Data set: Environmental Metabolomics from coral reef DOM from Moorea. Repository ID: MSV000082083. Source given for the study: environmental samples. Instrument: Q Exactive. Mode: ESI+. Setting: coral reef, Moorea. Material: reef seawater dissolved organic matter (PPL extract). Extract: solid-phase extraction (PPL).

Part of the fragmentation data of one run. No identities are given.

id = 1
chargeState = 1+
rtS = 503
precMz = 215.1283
|Ion m/z|Intensity|
|:---|:---|
|81.0702|54|
|95.0857|191|
|105.0700|36|
|107.0858|39|
|109.0651|31|
|109.1014|44|
|123.0807|417|
|133.0651|42|
|141.0912|88|
|151.0757|1000|
|155.1070|111|
|183.1019|87|
//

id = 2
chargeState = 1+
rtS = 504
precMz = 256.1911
|Ion m/z|Intensity|
|:---|:---|
|84.0446|115|
|182.1543|1000|
//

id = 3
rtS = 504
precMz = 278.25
|Ion m/z|Intensity|
|:---|:---|
|95.0845|31|
|163.1120|45|
|233.1905|1000|
|278.2491|555|
//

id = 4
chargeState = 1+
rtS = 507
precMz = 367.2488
|Ion m/z|Intensity|
|:---|:---|
|81.0702|586|
|91.0544|682|
|93.0701|628|
|95.0857|492|
|105.0701|568|
|107.0858|505|
|117.0701|777|
|119.0858|698|
|129.0701|612|
|131.0858|1000|
|133.1014|655|
|145.1015|615|
|157.1015|645|
|159.1172|544|
|171.1171|656|
|175.1121|490|
|183.1172|633|
|197.1328|486|
//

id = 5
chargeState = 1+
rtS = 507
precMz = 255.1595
|Ion m/z|Intensity|
|:---|:---|
|95.0857|52|
|107.0857|33|
|109.1014|153|
|125.0962|43|
|135.0806|45|
|137.0964|62|
|139.0756|110|
|149.1328|110|
|151.1484|111|
|167.1433|76|
|191.1428|35|
|193.1590|33|
|195.1383|1000|
|255.1599|95|
//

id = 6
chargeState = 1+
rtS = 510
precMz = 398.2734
|Ion m/z|Intensity|
|:---|:---|
|79.0546|475|
|81.0702|769|
|91.0543|620|
|93.0701|737|
|95.0857|646|
|105.0701|784|
|107.0857|621|
|109.1014|504|
|119.0858|702|
|121.1015|503|
|131.0857|574|
|133.1014|658|
|145.1013|494|
|147.1172|469|
|159.1174|446|
|161.1328|392|
|349.1654|421|
|363.2352|1000|
//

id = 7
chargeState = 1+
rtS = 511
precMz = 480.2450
|Ion m/z|Intensity|
|:---|:---|
|87.0443|440|
|101.0599|203|
|119.0706|212|
|155.0706|1000|
|173.0813|289|
|187.0969|68|
|191.0919|43|
|205.1075|196|
|241.1074|99|
|259.1180|257|
|291.1442|205|
|345.1551|38|
|377.1815|46|
//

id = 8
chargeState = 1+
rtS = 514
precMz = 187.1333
|Ion m/z|Intensity|
|:---|:---|
|79.0546|65|
|81.0702|430|
|93.0701|31|
|95.0858|1000|
|105.0702|35|
|113.0965|31|
|123.0807|358|
//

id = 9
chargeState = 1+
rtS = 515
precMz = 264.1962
|Ion m/z|Intensity|
|:---|:---|
|79.0546|486|
|81.0703|294|
|91.0545|157|
|93.0700|200|
|95.0857|251|
|105.0703|248|
|107.0858|830|
|109.1015|167|
|119.0858|230|
|121.1014|147|
|131.0858|406|
|145.1016|201|
|147.1172|1000|
|149.0966|148|
|165.1279|456|
|170.1179|469|
|191.1071|142|
|264.1973|895|
//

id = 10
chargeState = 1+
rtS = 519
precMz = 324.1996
|Ion m/z|Intensity|
|:---|:---|
|79.0546|732|
|81.0702|641|
|85.0109|321|
|91.0544|434|
|93.0701|1000|
|95.0857|430|
|105.0701|659|
|107.0858|805|
|113.0422|363|
|119.0858|843|
|121.1015|442|
|131.0858|469|
|133.1015|628|
|141.0372|291|
|145.1015|576|
|159.1172|435|
|187.1484|317|
|307.1731|821|
//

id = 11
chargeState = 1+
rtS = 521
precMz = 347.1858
|Ion m/z|Intensity|
|:---|:---|
|81.0702|319|
|93.0701|278|
|95.0859|400|
|105.0703|268|
|107.0859|306|
|109.1014|247|
|119.0859|253|
|121.1015|305|
|123.0809|230|
|131.0858|228|
|133.1013|267|
|145.1017|313|
|157.1016|297|
|159.1174|268|
|269.1543|250|
|297.1860|270|
|329.1753|359|
|347.1859|1000|
//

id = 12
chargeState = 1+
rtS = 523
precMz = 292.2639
|Ion m/z|Intensity|
|:---|:---|
|113.1327|19|
|135.0807|60|
|180.1387|118|
|182.1545|8|
|191.1433|6|
|247.2060|41|
|251.1451|6|
|292.2633|1000|
//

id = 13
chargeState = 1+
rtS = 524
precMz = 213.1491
|Ion m/z|Intensity|
|:---|:---|
|81.0702|55|
|83.0858|68|
|85.0287|35|
|93.0702|45|
|107.0857|42|
|109.0650|61|
|111.0807|41|
|121.1015|48|
|127.0756|1000|
|135.1171|64|
|139.0757|128|
|139.1122|46|
|153.1280|54|
|163.1123|34|
|171.1383|46|
|181.1226|39|
|195.1384|544|
|213.1481|187|
//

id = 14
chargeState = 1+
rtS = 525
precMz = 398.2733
|Ion m/z|Intensity|
|:---|:---|
|79.0546|463|
|81.0702|729|
|91.0544|606|
|93.0701|635|
|95.0857|549|
|105.0701|648|
|107.0858|460|
|117.0701|405|
|119.0858|634|
|121.1014|421|
|131.0858|674|
|133.1015|524|
|141.0372|336|
|145.1015|479|
|147.1172|358|
|159.1173|332|
|363.2366|1000|
|380.2622|346|
//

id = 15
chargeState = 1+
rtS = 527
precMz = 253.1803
|Ion m/z|Intensity|
|:---|:---|
|81.0702|202|
|85.0651|1000|
|93.0701|396|
|95.0857|190|
|105.0702|272|
|107.0858|252|
|113.0599|489|
|119.0858|290|
|121.1015|240|
|133.1015|247|
|145.1014|219|
|159.1173|246|
|175.1486|257|
|177.1278|310|
|185.1330|255|
|203.1436|355|
|217.1594|213|
|221.1541|377|
//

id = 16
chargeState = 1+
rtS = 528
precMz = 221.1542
|Ion m/z|Intensity|
|:---|:---|
|85.0651|703|
|93.0701|1000|
|95.0858|185|
|105.0702|253|
|107.0858|252|
|113.0599|246|
|119.0858|224|
|133.1015|176|
|143.0858|180|
|147.1172|241|
|159.1172|228|
|161.0964|202|
|161.1330|283|
|175.1485|186|
|177.1279|180|
|185.1329|313|
|203.1436|356|
|221.1544|604|
//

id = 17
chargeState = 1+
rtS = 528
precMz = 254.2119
|Ion m/z|Intensity|
|:---|:---|
|81.0702|257|
|83.0859|202|
|85.0651|185|
|93.0701|167|
|95.0858|401|
|97.1016|123|
|107.0857|224|
|109.1014|294|
|121.1015|258|
|124.1122|105|
|135.1170|233|
|138.1280|163|
|152.1439|202|
|191.1800|159|
|208.2065|542|
|226.2171|122|
|236.1988|101|
|254.2129|1000|
//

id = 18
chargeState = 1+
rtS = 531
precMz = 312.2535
|Ion m/z|Intensity|
|:---|:---|
|81.0702|176|
|90.0552|1000|
|93.0701|106|
|95.0856|150|
|97.1016|63|
|105.0703|61|
|107.0857|124|
|109.1015|185|
|121.1018|102|
|123.1171|123|
|133.1016|63|
|135.1171|112|
|149.1332|63|
|161.1331|68|
|240.2328|142|
|277.1800|66|
|277.2164|83|
|294.2451|74|
//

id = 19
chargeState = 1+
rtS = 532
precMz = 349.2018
|Ion m/z|Intensity|
|:---|:---|
|107.0856|367|
|119.0857|386|
|173.0964|324|
|193.0864|397|
|197.1329|329|
|203.1071|325|
|211.1485|365|
|219.1024|385|
|221.1167|335|
|229.1233|415|
|257.1540|993|
|271.1696|370|
|275.1648|437|
|285.1853|536|
|303.1957|385|
|313.1803|431|
|331.1910|760|
|349.2015|1000|
//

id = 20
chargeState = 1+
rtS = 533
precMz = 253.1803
|Ion m/z|Intensity|
|:---|:---|
|81.0702|130|
|93.0701|108|
|95.0493|807|
|95.0857|128|
|105.0701|121|
|107.0858|185|
|119.0858|178|
|121.1015|199|
|127.0756|1000|
|133.1014|175|
|137.0963|119|
|147.1171|136|
|161.0963|103|
|161.1328|116|
|193.1227|382|
|203.1435|145|
|221.1183|179|
|221.1539|139|
//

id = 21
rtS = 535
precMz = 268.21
|Ion m/z|Intensity|
|:---|:---|
|86.9902|99|
|119.0164|134|
|123.0265|28|
|142.1230|45|
|143.1265|46|
|150.0376|338|
|208.0254|29|
|268.2065|1000|
//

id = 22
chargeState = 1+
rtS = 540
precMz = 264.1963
|Ion m/z|Intensity|
|:---|:---|
|79.0546|736|
|81.0702|99|
|91.0544|178|
|93.0701|147|
|105.0701|301|
|107.0858|760|
|116.1073|43|
|119.0858|220|
|121.1014|81|
|131.0858|397|
|145.1015|211|
|147.1172|1000|
|149.0965|184|
|165.1279|52|
|170.1179|728|
|173.0965|75|
|246.1857|125|
|264.1973|63|
//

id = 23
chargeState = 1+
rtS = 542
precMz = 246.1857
|Ion m/z|Intensity|
|:---|:---|
|91.0545|47|
|105.0701|135|
|116.1073|72|
|119.0857|115|
|131.0859|299|
|145.1016|158|
|147.1171|1000|
|173.0963|74|
|246.1859|509|
//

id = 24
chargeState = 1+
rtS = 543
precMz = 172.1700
|Ion m/z|Intensity|
|:---|:---|
|81.0701|6|
|85.1013|12|
|88.0759|195|
|95.0854|13|
|100.0755|11|
|102.0916|120|
|109.1015|60|
|116.1072|26|
|130.9663|11|
|148.9770|13|
|172.1699|1000|
//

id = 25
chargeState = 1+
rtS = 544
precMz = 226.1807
|Ion m/z|Intensity|
|:---|:---|
|81.0702|254|
|83.0858|234|
|93.0701|118|
|95.0857|234|
|97.0650|69|
|97.1013|165|
|107.0857|199|
|111.0806|81|
|121.1014|180|
|124.1123|84|
|138.1279|63|
|163.1484|355|
|173.1328|98|
|180.1750|792|
|181.1589|119|
|198.1855|105|
|208.1699|98|
|226.1806|1000|
//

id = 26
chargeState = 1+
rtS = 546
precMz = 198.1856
|Ion m/z|Intensity|
|:---|:---|
|81.0703|255|
|83.0859|629|
|86.0603|97|
|93.0701|136|
|95.0858|185|
|97.0651|182|
|97.1014|482|
|100.0759|208|
|107.0858|314|
|109.1015|111|
|111.0807|198|
|114.0916|204|
|121.1015|245|
|125.0964|134|
|135.1169|99|
|163.1486|985|
|181.1591|545|
|198.1857|1000|
//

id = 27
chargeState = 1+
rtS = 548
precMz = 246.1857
|Ion m/z|Intensity|
|:---|:---|
|91.0544|34|
|105.0702|106|
|116.1073|36|
|119.0858|100|
|131.0859|218|
|145.1015|101|
|147.1172|1000|
|173.0967|64|
|246.1859|416|
//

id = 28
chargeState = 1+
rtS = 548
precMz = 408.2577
|Ion m/z|Intensity|
|:---|:---|
|79.0546|737|
|81.0702|752|
|91.0545|894|
|93.0701|868|
|95.0857|435|
|105.0702|1000|
|107.0859|469|
|117.0701|637|
|119.0858|843|
|129.0700|450|
|131.0858|875|
|133.1015|607|
|143.0859|617|
|145.1016|863|
|157.1016|522|
|159.1171|485|
|171.1175|438|
|376.2315|456|
//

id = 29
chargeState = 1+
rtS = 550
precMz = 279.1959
|Ion m/z|Intensity|
|:---|:---|
|119.0858|37|
|131.0857|47|
|145.1014|210|
|159.1172|215|
|163.1120|37|
|173.1329|31|
|191.1070|143|
|201.1641|233|
|205.1229|83|
|205.1591|167|
|219.1748|65|
|247.1697|1000|
|279.1952|160|
//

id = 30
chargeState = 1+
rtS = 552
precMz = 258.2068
|Ion m/z|Intensity|
|:---|:---|
|81.0702|95|
|83.0859|79|
|93.0702|38|
|95.0858|83|
|97.1014|63|
|107.0858|84|
|121.1015|66|
|163.1485|217|
|173.1330|83|
|180.1751|234|
|181.1591|94|
|198.1857|39|
|208.1699|52|
|226.1808|1000|
//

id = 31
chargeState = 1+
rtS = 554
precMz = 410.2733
|Ion m/z|Intensity|
|:---|:---|
|79.0546|673|
|81.0702|1000|
|91.0544|832|
|93.0701|952|
|95.0857|575|
|105.0701|929|
|107.0858|805|
|117.0701|678|
|119.0858|857|
|121.1014|571|
|131.0858|984|
|133.1014|723|
|145.1015|891|
|147.1172|583|
|159.1172|871|
|173.1329|542|
|361.2199|603|
|378.2468|639|
//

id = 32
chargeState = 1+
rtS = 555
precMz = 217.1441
|Ion m/z|Intensity|
|:---|:---|
|79.0546|65|
|81.0702|50|
|83.0858|178|
|93.0701|74|
|97.1014|672|
|107.0858|286|
|125.0964|1000|
|135.0807|228|
|153.0914|193|
|157.1227|91|
|171.1023|41|
|203.1282|559|
|217.1423|32|
//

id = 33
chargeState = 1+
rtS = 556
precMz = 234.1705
|Ion m/z|Intensity|
|:---|:---|
|83.0858|51|
|97.1015|230|
|107.0858|115|
|125.0964|461|
|135.0808|134|
|153.0914|142|
|157.1227|65|
|185.1178|44|
|203.1283|1000|
|217.1438|78|
//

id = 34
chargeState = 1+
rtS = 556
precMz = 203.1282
|Ion m/z|Intensity|
|:---|:---|
|79.0546|69|
|81.0702|68|
|83.0858|206|
|93.0701|85|
|97.1014|754|
|107.0858|282|
|111.0810|42|
|125.0964|1000|
|135.0807|219|
|143.0857|40|
|153.0913|145|
|157.1020|41|
|157.1227|62|
|171.1019|38|
|175.1120|30|
|185.0965|43|
|189.1125|40|
|203.1279|300|
//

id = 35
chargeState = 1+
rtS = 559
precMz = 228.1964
|Ion m/z|Intensity|
|:---|:---|
|81.0701|391|
|83.0857|329|
|93.0700|124|
|95.0856|1000|
|97.0648|87|
|97.1012|277|
|109.1012|659|
|111.0804|105|
|119.0856|194|
|123.1168|84|
|133.1012|229|
|137.0962|86|
|147.1169|126|
|151.1482|109|
|175.1483|671|
|193.1588|270|
|211.1694|82|
|228.1960|109|
//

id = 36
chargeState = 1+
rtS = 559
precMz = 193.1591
|Ion m/z|Intensity|
|:---|:---|
|79.0546|82|
|81.0702|274|
|91.0545|130|
|93.0701|230|
|95.0858|446|
|97.0650|73|
|105.0702|175|
|107.0858|188|
|109.1015|257|
|111.0807|74|
|119.0858|328|
|121.1015|115|
|133.1015|386|
|135.1171|129|
|147.1172|197|
|149.1329|194|
|175.1486|973|
|193.1590|1000|
//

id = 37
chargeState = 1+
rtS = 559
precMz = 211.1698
|Ion m/z|Intensity|
|:---|:---|
|81.0702|512|
|83.0858|352|
|91.0544|141|
|93.0701|228|
|95.0857|1000|
|97.0650|147|
|97.1014|250|
|105.0701|144|
|107.0858|142|
|109.1015|581|
|119.0858|318|
|133.1014|352|
|147.1171|159|
|149.1328|114|
|151.1485|137|
|175.1486|628|
|193.1591|248|
|211.1696|146|
//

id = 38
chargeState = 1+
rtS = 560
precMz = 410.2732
|Ion m/z|Intensity|
|:---|:---|
|79.0546|695|
|81.0702|938|
|87.0265|481|
|91.0544|889|
|93.0701|979|
|95.0857|561|
|105.0701|918|
|107.0857|719|
|117.0701|665|
|119.0858|859|
|121.1014|466|
|131.0858|1000|
|133.1014|678|
|145.1015|938|
|147.1171|516|
|159.1172|811|
|361.2206|607|
|378.2469|616|
//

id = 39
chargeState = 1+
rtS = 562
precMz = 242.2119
|Ion m/z|Intensity|
|:---|:---|
|81.0702|156|
|83.0859|103|
|93.0702|88|
|95.0857|263|
|97.1014|56|
|105.0700|44|
|107.0859|52|
|109.1014|173|
|119.0859|63|
|133.1015|92|
|147.1171|60|
|149.1326|45|
|175.1486|122|
|193.1593|51|
|210.1858|270|
|225.1854|98|
|227.2250|53|
|242.2125|1000|
//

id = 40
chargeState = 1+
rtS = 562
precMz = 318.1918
|Ion m/z|Intensity|
|:---|:---|
|113.0600|1000|
//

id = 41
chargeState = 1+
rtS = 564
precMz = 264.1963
|Ion m/z|Intensity|
|:---|:---|
|79.0546|684|
|81.0702|106|
|91.0545|166|
|93.0701|138|
|105.0702|293|
|107.0858|701|
|119.0859|234|
|121.1015|75|
|131.0858|435|
|142.0868|43|
|145.1015|231|
|147.1172|1000|
|149.0965|193|
|165.1278|94|
|170.1180|707|
|173.0967|73|
|246.1857|128|
|264.1979|88|
//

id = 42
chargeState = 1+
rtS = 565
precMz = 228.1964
|Ion m/z|Intensity|
|:---|:---|
|81.0702|419|
|83.0859|399|
|93.0701|127|
|95.0858|1000|
|97.0650|85|
|97.1014|285|
|105.0701|94|
|109.1015|677|
|111.0807|142|
|119.0859|206|
|133.1015|221|
|137.0964|94|
|147.1173|142|
|151.1486|129|
|175.1486|752|
|193.1592|321|
|211.1699|85|
|228.1965|122|
//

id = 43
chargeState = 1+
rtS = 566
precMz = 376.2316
|Ion m/z|Intensity|
|:---|:---|
|79.0546|832|
|81.0702|768|
|87.0266|419|
|91.0544|1000|
|93.0701|857|
|95.0857|387|
|105.0701|969|
|107.0857|439|
|117.0701|647|
|119.0858|798|
|129.0702|403|
|131.0858|774|
|133.1015|474|
|143.0859|435|
|145.1015|581|
|157.1017|349|
|159.1172|382|
|171.1169|344|
//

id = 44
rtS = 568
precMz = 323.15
|Ion m/z|Intensity|
|:---|:---|
|189.0914|140|
|195.1019|138|
|197.0812|265|
|199.0758|371|
|203.1070|170|
|211.0605|251|
|213.0915|128|
|217.0866|636|
|227.0710|255|
|231.1022|1000|
|235.0970|230|
|241.0863|129|
|245.1177|153|
|249.1126|210|
|259.0970|565|
|263.1280|398|
|273.1126|171|
|291.1231|960|
//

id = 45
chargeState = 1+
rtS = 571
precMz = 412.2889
|Ion m/z|Intensity|
|:---|:---|
|81.0702|798|
|91.0544|593|
|93.0701|948|
|95.0857|667|
|105.0701|747|
|107.0858|700|
|109.1016|595|
|119.0858|1000|
|121.1017|743|
|131.0859|741|
|133.1016|808|
|145.1014|764|
|147.1175|666|
|157.1022|529|
|159.1173|527|
|161.1328|524|
|363.1808|732|
|363.2340|872|
//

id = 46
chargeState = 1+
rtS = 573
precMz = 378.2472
|Ion m/z|Intensity|
|:---|:---|
|79.0546|727|
|81.0702|687|
|87.0266|768|
|91.0545|1000|
|93.0701|802|
|95.0857|403|
|101.0422|292|
|105.0702|737|
|107.0858|490|
|117.0701|607|
|119.0858|651|
|121.1015|332|
|131.0858|742|
|133.1015|432|
|143.0859|291|
|145.1015|603|
|157.1016|292|
|159.1172|416|
//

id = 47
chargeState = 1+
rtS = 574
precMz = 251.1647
|Ion m/z|Intensity|
|:---|:---|
|131.0858|82|
|145.1015|102|
|173.1329|482|
|191.1434|110|
|219.1385|1000|
|251.1640|69|
//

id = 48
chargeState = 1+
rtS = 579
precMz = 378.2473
|Ion m/z|Intensity|
|:---|:---|
|79.0545|753|
|81.0702|1000|
|91.0544|628|
|93.0700|724|
|95.0857|417|
|105.0701|675|
|107.0857|634|
|117.0700|414|
|119.0857|548|
|121.1013|366|
|131.0857|606|
|133.1014|383|
|143.0858|257|
|145.1014|542|
|147.1170|295|
|157.1015|267|
|159.1171|459|
|171.1171|248|
//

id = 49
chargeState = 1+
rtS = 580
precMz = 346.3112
|Ion m/z|Intensity|
|:---|:---|
|83.0859|16|
|87.0444|27|
|95.0857|18|
|100.1123|22|
|109.1013|15|
|114.0918|24|
|114.1280|231|
|121.1014|12|
|135.0808|35|
|135.1170|14|
|163.1123|21|
|177.1275|14|
|233.1906|313|
|234.1859|23|
|247.2059|19|
|284.2946|37|
|328.2989|37|
|346.3110|1000|
//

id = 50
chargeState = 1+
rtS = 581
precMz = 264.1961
|Ion m/z|Intensity|
|:---|:---|
|79.0546|524|
|81.0702|58|
|91.0544|143|
|93.0701|80|
|105.0702|228|
|107.0858|522|
|116.1074|47|
|119.0858|193|
|121.1016|52|
|131.0858|391|
|145.1015|229|
|147.1172|1000|
|149.0964|126|
|165.1278|81|
|170.1180|722|
|173.0965|70|
|246.1857|175|
|264.1973|104|
//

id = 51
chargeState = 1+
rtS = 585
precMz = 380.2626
|Ion m/z|Intensity|
|:---|:---|
|79.0546|652|
|81.0702|962|
|87.0265|589|
|91.0544|700|
|93.0701|1000|
|95.0857|704|
|105.0701|993|
|107.0857|668|
|109.1014|633|
|119.0858|790|
|121.1014|486|
|129.0736|451|
|131.0857|597|
|133.1014|658|
|141.0371|403|
|145.1014|467|
|147.1171|471|
|363.2362|690|
//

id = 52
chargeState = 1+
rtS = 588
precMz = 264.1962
|Ion m/z|Intensity|
|:---|:---|
|79.0545|517|
|81.0702|97|
|91.0544|171|
|93.0701|258|
|105.0701|293|
|107.0857|734|
|109.0650|126|
|119.0857|238|
|121.1014|111|
|131.0858|426|
|142.0866|304|
|145.1014|214|
|147.1171|1000|
|149.0964|327|
|165.1277|279|
|170.1179|477|
|246.1855|156|
|264.1967|303|
//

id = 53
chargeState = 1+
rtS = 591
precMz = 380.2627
|Ion m/z|Intensity|
|:---|:---|
|79.0546|379|
|81.0702|566|
|87.0266|242|
|91.0544|457|
|93.0701|1000|
|95.0856|425|
|105.0701|485|
|107.0857|404|
|119.0858|506|
|121.1014|326|
|131.0858|348|
|133.1014|670|
|141.0372|238|
|145.1015|333|
|147.1172|265|
|159.1174|237|
|161.1329|242|
|363.2370|549|
//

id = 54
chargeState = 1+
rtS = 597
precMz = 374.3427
|Ion m/z|Intensity|
|:---|:---|
|83.0858|7|
|85.1014|115|
|114.1279|112|
|126.1279|21|
|127.1483|12|
|135.0806|27|
|166.1229|22|
|177.1277|7|
|191.1432|5|
|248.2013|17|
|261.2215|18|
|292.2636|18|
|356.3321|6|
|374.3419|1000|
//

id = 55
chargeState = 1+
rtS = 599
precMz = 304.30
|Ion m/z|Intensity|
|:---|:---|
|91.0543|439|
|212.2376|263|
|304.2998|1000|
//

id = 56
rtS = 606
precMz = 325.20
|Ion m/z|Intensity|
|:---|:---|
|81.0702|33|
|82.9895|95|
|95.0856|38|
|107.0856|31|
|123.0206|55|
|131.0866|38|
|131.1069|1000|
|209.1177|273|
|213.0891|506|
|237.1125|267|
|269.1388|59|
|293.1747|37|
//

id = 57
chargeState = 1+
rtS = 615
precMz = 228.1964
|Ion m/z|Intensity|
|:---|:---|
|81.0702|401|
|83.0858|403|
|93.0701|131|
|95.0857|1000|
|97.0650|89|
|97.1014|294|
|109.1014|670|
|111.0807|117|
|119.0858|192|
|123.1170|91|
|133.1014|235|
|137.0963|96|
|147.1171|138|
|151.1485|131|
|175.1485|821|
|193.1591|345|
|211.1697|109|
|228.1961|138|
//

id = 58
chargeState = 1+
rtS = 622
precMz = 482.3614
|Ion m/z|Intensity|
|:---|:---|
|86.0967|104|
|104.1072|1000|
|125.0001|62|
|184.0737|137|
|482.3610|205|
//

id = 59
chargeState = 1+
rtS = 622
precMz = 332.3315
|Ion m/z|Intensity|
|:---|:---|
|91.0544|346|
|240.2690|223|
|332.3314|1000|
//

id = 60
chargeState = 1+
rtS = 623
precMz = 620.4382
|Ion m/z|Intensity|
|:---|:---|
|87.0444|206|
|89.0600|1000|
|93.0701|104|
|95.0859|87|
|107.0856|83|
|119.0856|88|
|121.0652|237|
|133.0862|818|
|147.0808|146|
|149.0965|91|
|165.0914|199|
|177.1124|258|
|233.1898|308|
|270.3160|507|
|277.2164|438|
|350.3787|89|
|362.3773|120|
|603.4114|255|
//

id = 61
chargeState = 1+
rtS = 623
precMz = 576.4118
|Ion m/z|Intensity|
|:---|:---|
|87.0443|141|
|89.0600|1000|
|121.0651|315|
|131.0706|66|
|133.0862|751|
|147.0808|142|
|149.0967|75|
|163.1121|50|
|165.0915|269|
|177.1127|261|
|209.1177|106|
|233.1904|302|
|270.3159|490|
|277.2164|500|
|321.2429|90|
|447.2604|169|
|559.3859|277|
|576.4156|88|
//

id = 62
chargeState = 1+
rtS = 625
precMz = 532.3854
|Ion m/z|Intensity|
|:---|:---|
|87.0443|116|
|89.0600|1000|
|93.0702|58|
|107.0857|45|
|121.0651|444|
|133.0862|739|
|135.0804|58|
|147.0808|176|
|149.0964|57|
|165.0915|342|
|177.1126|248|
|191.1069|55|
|209.1176|159|
|233.1906|321|
|277.2166|498|
|321.2435|131|
|403.2339|402|
|515.3596|401|
//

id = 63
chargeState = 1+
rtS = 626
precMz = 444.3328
|Ion m/z|Intensity|
|:---|:---|
|87.0442|30|
|89.0599|573|
|93.0700|90|
|121.0650|548|
|133.0862|447|
|147.0807|100|
|165.0914|416|
|177.1130|75|
|209.1178|179|
|227.1284|55|
|233.1904|149|
|277.2166|180|
|315.1808|1000|
|412.3588|38|
|427.3063|268|
//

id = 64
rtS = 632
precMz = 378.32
|Ion m/z|Intensity|
|:---|:---|
|111.0077|36|
|129.0182|1000|
|139.0026|57|
|157.0133|69|
|185.0809|803|
|259.1541|149|
//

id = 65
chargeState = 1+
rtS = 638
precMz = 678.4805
|Ion m/z|Intensity|
|:---|:---|
|85.1015|201|
|87.0444|229|
|89.0600|1000|
|121.0651|189|
|131.0706|75|
|133.0863|734|
|147.0807|107|
|149.0965|71|
|165.0915|101|
|175.0969|49|
|177.1128|202|
|247.2062|241|
|291.2322|342|
|335.2587|72|
|370.3477|49|
|382.3473|67|
|661.4540|74|
|678.4868|52|
//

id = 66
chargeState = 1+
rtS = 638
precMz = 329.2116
|Ion m/z|Intensity|
|:---|:---|
|79.0546|104|
|81.0702|109|
|95.0858|124|
|105.0702|103|
|107.0858|131|
|129.0702|101|
|143.0858|134|
|145.1015|102|
|155.0859|118|
|157.1015|127|
|159.1171|125|
|171.0809|149|
|171.1172|101|
|195.1173|102|
|201.1278|257|
|213.1279|528|
|279.1745|204|
|297.1852|1000|
//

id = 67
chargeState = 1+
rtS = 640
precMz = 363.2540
|Ion m/z|Intensity|
|:---|:---|
|81.0702|106|
|89.0599|179|
|95.0857|117|
|105.0701|129|
|119.0858|112|
|133.0651|102|
|155.0858|98|
|159.0809|103|
|161.1328|157|
|173.0965|109|
|203.1436|149|
|215.1436|302|
|281.1902|224|
|299.2008|1000|
|303.2682|316|
|331.2268|581|
|331.2640|915|
|363.2515|99|
//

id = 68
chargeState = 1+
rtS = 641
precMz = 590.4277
|Ion m/z|Intensity|
|:---|:---|
|85.1015|208|
|87.0443|130|
|89.0600|1000|
|121.0651|292|
|133.0862|721|
|135.0807|73|
|147.0806|139|
|149.0964|103|
|165.0915|180|
|177.1128|219|
|209.1173|67|
|247.2060|245|
|270.3160|79|
|284.3315|75|
|291.2321|434|
|335.2584|135|
|447.2603|85|
|573.4015|176|
//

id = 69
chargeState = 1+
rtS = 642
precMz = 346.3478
|Ion m/z|Intensity|
|:---|:---|
|91.0544|687|
|254.2846|118|
|346.3477|1000|
//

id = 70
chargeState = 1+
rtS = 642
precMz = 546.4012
|Ion m/z|Intensity|
|:---|:---|
|85.1015|221|
|87.0444|98|
|89.0600|1000|
|93.0700|65|
|121.0651|411|
|133.0863|729|
|135.0808|78|
|147.0810|146|
|149.0963|101|
|163.1122|68|
|165.0916|274|
|177.1129|212|
|209.1177|129|
|247.2062|214|
|291.2323|372|
|335.2581|84|
|403.2339|205|
|529.3751|219|
//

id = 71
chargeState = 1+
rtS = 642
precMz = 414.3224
|Ion m/z|Intensity|
|:---|:---|
|85.1015|213|
|89.0599|502|
|93.0701|89|
|121.0650|703|
|133.0862|271|
|147.0807|62|
|165.0914|460|
|177.1126|71|
|183.1020|45|
|209.1177|122|
|227.1282|31|
|247.2061|57|
|271.1544|1000|
|291.2322|51|
|397.2959|64|
|414.3172|40|
//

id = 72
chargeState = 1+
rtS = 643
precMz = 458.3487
|Ion m/z|Intensity|
|:---|:---|
|85.1015|235|
|89.0600|840|
|93.0702|97|
|121.0651|768|
|133.0862|675|
|135.0807|41|
|147.0808|105|
|149.0966|54|
|163.1122|41|
|165.0915|550|
|177.1129|109|
|209.1178|232|
|227.1280|56|
|247.2061|184|
|271.1544|45|
|291.2322|247|
|315.1808|1000|
|441.3222|269|
//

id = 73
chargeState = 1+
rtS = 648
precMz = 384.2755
|Ion m/z|Intensity|
|:---|:---|
|117.0548|1000|
|121.0650|66|
|133.0650|58|
|135.0806|30|
|149.0964|109|
|165.0914|33|
|177.0913|127|
|255.1230|491|
//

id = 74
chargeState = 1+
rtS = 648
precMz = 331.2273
|Ion m/z|Intensity|
|:---|:---|
|81.0702|82|
|105.0700|108|
|117.0700|107|
|133.0650|132|
|145.0651|194|
|147.0807|97|
|159.0808|544|
|169.1015|87|
|183.1171|98|
|191.1434|134|
|197.0963|79|
|203.1435|215|
|211.1122|147|
|215.1436|1000|
|253.1953|82|
|263.1797|80|
|281.1903|396|
|299.2007|959|
//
